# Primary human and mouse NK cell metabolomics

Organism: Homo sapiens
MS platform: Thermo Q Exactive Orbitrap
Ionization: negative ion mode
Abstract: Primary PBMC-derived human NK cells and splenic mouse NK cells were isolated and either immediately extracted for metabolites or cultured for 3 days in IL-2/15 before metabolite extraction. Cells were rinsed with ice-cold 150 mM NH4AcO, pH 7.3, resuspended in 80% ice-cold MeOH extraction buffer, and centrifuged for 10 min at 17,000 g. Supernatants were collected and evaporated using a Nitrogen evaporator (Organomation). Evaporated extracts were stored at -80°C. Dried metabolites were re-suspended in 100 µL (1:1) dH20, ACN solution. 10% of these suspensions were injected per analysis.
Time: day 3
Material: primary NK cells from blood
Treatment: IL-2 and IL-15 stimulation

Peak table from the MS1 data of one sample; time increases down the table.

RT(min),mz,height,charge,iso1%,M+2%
12.85,166.045,1.3e4,-,-,-
12.85,142.928,1.2e4,-,-,-
12.85,134.980,1.1e4,-,-,-
12.85,264.003,7.6e3,-,-,-
12.85,111.936,7.2e3,-,-,-
12.91,118.950,2.1e4,-,-,-
12.91,185.941,1.0e4,-,-,-
12.91,145.948,8.6e3,-,-,-
12.91,253.085,8.5e3,-,-,-
12.91,377.140,7.8e3,-,-,-
12.91,202.071,6.7e3,-,-,-
12.97,134.959,2.2e4,-,-,-
12.97,158.942,2.2e4,-,-,-
12.97,192.918,1.8e4,-,-,-
12.97,112.936,1.6e4,-,-,-
12.97,198.922,1.5e4,-,-,-
12.97,152.925,1.3e4,-,-,-
12.97,133.983,9.5e3,-,-,-
12.97,174.939,9.4e3,-,-,-
12.97,152.969,8.3e3,-,-,-
12.97,152.982,8.2e3,-,-,-
12.97,221.117,6.6e3,-,-,-
13.02,307.993,1.5e4,-,-,-
13.02,240.021,1.1e4,-,-,-
13.02,338.893,7.6e3,-,-,-
13.02,209.089,6.6e3,-,-,-
13.02,126.933,6.3e3,-,-,-
13.08,328.923,5.2e4,-,-,-
13.08,148.960,3.5e4,-,-,-
13.08,224.043,9.4e3,-,-,-
13.08,94.976,8.3e3,-,-,-
13.08,116.949,6.5e3,-,-,-
13.08,313.901,6.4e3,-,-,-
13.08,229.070,5.4e3,-,-,-
13.14,214.932,1.8e4,-,-,-
13.14,286.012,1.6e4,-,-,-
13.14,208.933,1.6e4,-,-,-
13.14,264.036,9.2e3,-,-,-
13.14,259.919,8.4e3,-,-,-
13.14,90.932,8.2e3,-,-,-
